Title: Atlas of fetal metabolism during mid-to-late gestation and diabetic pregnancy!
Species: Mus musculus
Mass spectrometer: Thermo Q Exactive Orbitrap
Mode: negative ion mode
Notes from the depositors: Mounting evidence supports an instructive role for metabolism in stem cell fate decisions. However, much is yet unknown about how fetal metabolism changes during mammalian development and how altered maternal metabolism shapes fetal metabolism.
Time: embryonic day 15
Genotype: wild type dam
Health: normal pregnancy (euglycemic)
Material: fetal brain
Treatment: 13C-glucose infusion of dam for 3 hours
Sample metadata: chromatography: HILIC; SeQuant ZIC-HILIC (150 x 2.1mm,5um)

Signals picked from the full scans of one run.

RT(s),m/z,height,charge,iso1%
1101,860.040,4.3e4,-,-
1101,590.810,4.1e4,-,-
1101,767.407,4.0e4,-,-
1101,356.901,4.0e4,-,-
1101,188.909,3.7e4,-,-
1101,852.706,3.4e4,-,-
1101,100.956,3.2e4,-,-
1101,122.974,3.1e4,-,-
1101,166.933,3.1e4,-,-
1101,633.289,2.9e4,2,113
1101,99.041,2.8e4,-,-
1101,253.925,2.8e4,-,-
1101,134.971,2.7e4,-,-
1101,164.976,2.6e4,-,-
1101,664.775,2.5e4,-,-
1101,122.971,2.4e4,-,-
1101,697.761,2.1e4,-,-
1101,970.672,2.0e4,-,-
1101,137.033,1.7e4,-,-
1104,100.000,1.5e5,-,-
1104,134.983,1.4e5,-,-
1104,277.922,1.1e5,-,-
1104,237.930,8.0e4,-,-
1104,182.955,6.4e4,-,-
1104,147.961,5.0e4,-,-
1104,187.953,4.7e4,-,-
1104,662.767,4.5e4,-,-
1104,799.721,4.2e4,1,48
1104,343.893,4.1e4,-,-
1104,204.968,3.1e4,-,-
1104,768.729,2.7e4,-,-
1104,183.023,2.7e4,-,-
1104,810.723,2.6e4,-,-
1104,440.882,2.6e4,-,-
1104,140.994,2.5e4,-,-
1104,228.955,2.3e4,-,-
1104,144.955,1.8e4,-,-
1104,131.966,1.7e4,-,-
1104,233.101,1.4e4,-,-
1108,840.692,1.4e5,-,-
1108,100.972,1.2e5,-,-
1108,100.994,1.2e5,-,-
1108,620.778,1.1e5,-,-
1108,673.760,1.1e5,-,-
1108,726.742,1.0e5,-,-
1108,567.797,8.7e4,-,-
1108,946.656,8.6e4,-,-
1108,122.950,7.4e4,-,-
1108,693.756,7.4e4,-,-
1108,587.792,7.4e4,-,-
1108,640.774,6.1e4,-,-
1108,779.724,5.6e4,-,-
1108,746.741,5.4e4,1,41
1108,178.973,4.0e4,-,-
1108,715.748,3.6e4,1,51
1108,84.989,3.0e4,-,-
1108,184.993,2.6e4,-,-
1108,704.758,2.5e4,-,-
1111,355.870,2.2e5,-,-
1111,375.866,2.0e5,-,-
1111,456.831,1.9e5,-,-
1111,522.802,1.7e5,-,-
1111,628.765,1.6e5,-,-
1111,734.729,9.8e4,-,-
1111,562.794,9.6e4,-,-
1111,122.980,7.1e4,-,-
1111,243.978,2.8e4,-,-
1111,184.987,2.7e4,-,-
1115,288.893,1.4e5,-,-
1115,472.804,1.2e5,-,-
1115,538.775,1.1e5,-,-
1115,246.902,5.9e4,-,-
1115,116.969,4.3e4,-,-
1115,312.873,3.3e4,-,-
1115,99.004,2.0e4,-,-
1118,222.922,8.7e4,-,-
1118,178.932,8.6e4,-,-
1118,488.778,6.4e4,-,-
1118,328.847,4.3e4,-,-
1118,388.849,4.3e4,-,-
1118,282.901,2.5e4,-,-
1118,83.023,1.7e4,-,-
1122,304.867,2.1e5,-,-
1122,382.815,1.8e5,-,-
1122,464.760,1.8e5,-,-
1122,187.932,8.0e4,-,-
1122,586.697,6.8e4,-,-
1122,426.804,6.4e4,-,-
1122,216.929,5.3e4,-,-
1122,466.758,4.5e4,-,-
1122,138.921,3.6e4,-,-
1122,138.945,2.9e4,-,-
1122,182.945,2.9e4,-,-
1122,110.023,1.4e4,-,-
1125,404.822,8.8e4,-,-
1125,564.715,7.2e4,-,-
1125,244.930,6.4e4,-,-
1125,602.671,4.9e4,-,-
1125,542.733,4.7e4,-,-
1125,116.948,4.4e4,-,-
1125,138.934,3.5e4,-,-
1125,664.671,3.2e4,-,-
1125,360.833,3.0e4,-,-
1125,520.724,2.9e4,-,-
1125,306.865,2.7e4,-,-
1128,480.733,1.7e5,-,-
1128,398.788,1.6e5,-,-
1128,442.778,1.0e5,-,-
1128,116.966,8.1e4,-,-
1128,344.820,7.9e4,-,-
1128,580.689,7.7e4,-,-
1128,72.960,6.1e4,-,-
1128,618.644,4.9e4,-,-
1128,400.786,4.6e4,-,-
1128,504.778,4.5e4,-,-
1128,680.644,4.4e4,-,-
1128,582.687,3.9e4,-,-
1128,642.688,3.5e4,-,-
1128,536.698,3.1e4,-,-
1128,224.881,2.5e4,-,-
1128,620.642,2.5e4,-,-
1128,604.734,1.7e4,-,-
1132,141.971,1.8e5,-,-
1132,322.839,1.7e5,-,-
1132,156.937,9.0e4,-,-
1132,422.794,8.4e4,-,-
1132,182.990,7.3e4,-,-
1132,460.750,6.9e4,-,-
1132,160.923,6.5e4,-,-
1132,482.732,6.2e4,-,-
1132,116.951,5.4e4,-,-
1132,202.916,5.3e4,-,-
1132,154.934,5.1e4,-,-
1132,376.807,4.7e4,-,-
1132,198.912,4.5e4,-,-
1132,134.923,3.8e4,-,-
1132,220.921,3.4e4,-,-
1132,718.599,2.9e4,-,-
1132,552.672,2.9e4,-,-
1132,444.776,2.8e4,-,-
1132,669.653,2.8e4,-,-
1132,95.994,2.6e4,-,-
1132,160.934,2.2e4,-,-
1132,720.662,2.1e4,-,-
1132,758.618,2.0e4,-,-
1132,878.491,1.9e4,-,-
1132,163.934,1.8e4,-,-
1132,240.894,1.6e4,-,-
1135,414.762,2.0e5,-,-
1135,177.929,2.0e5,-,-
1135,458.752,1.9e5,-,-
1135,238.895,1.4e5,-,-
1135,376.768,1.4e5,-,-
1135,520.751,1.1e5,-,-
1135,240.855,1.1e5,-,-
1135,134.968,9.5e4,-,-
1135,558.707,9.2e4,1,36
1135,161.955,9.1e4,-,-
1135,382.841,9.0e4,-,-
1135,301.825,8.8e4,-,-
1135,400.812,8.2e4,-,-
1135,596.663,8.2e4,-,-
1135,202.938,7.7e4,-,-
1135,416.761,7.7e4,-,-
1135,620.707,7.7e4,-,-
1135,285.852,7.4e4,-,-
1135,538.723,7.2e4,-,-
1135,636.681,6.8e4,-,-
1135,203.906,6.7e4,-,-
1135,198.934,6.6e4,-,-
1135,696.618,5.9e4,-,-
1135,658.663,5.6e4,-,-
1135,236.871,5.5e4,-,-
1135,522.749,5.2e4,-,-
1135,498.770,5.2e4,-,-
1135,198.871,5.0e4,-,-
1135,179.908,4.9e4,-,-
1135,612.637,4.8e4,-,-
1135,598.661,4.7e4,-,-
1135,158.948,4.7e4,-,-
1135,314.848,4.6e4,-,-
1135,159.963,4.5e4,-,-
1135,196.924,4.4e4,-,-
1135,154.891,3.9e4,-,-
1135,119.000,3.8e4,-,-
1135,578.683,3.7e4,-,-
1135,114.978,3.7e4,-,-
1135,182.908,3.5e4,-,-
1135,82.973,3.4e4,-,-
1135,660.661,3.3e4,-,-
1135,362.793,3.3e4,-,-
1135,569.697,2.8e4,-,-
1135,561.710,2.7e4,-,-
1135,636.616,2.6e4,-,-
1135,280.848,2.6e4,-,-
1135,362.857,2.5e4,-,-
1135,378.766,2.4e4,-,-
1135,139.991,2.1e4,-,-
1135,798.573,2.1e4,-,-
1135,365.964,2.1e4,-,-
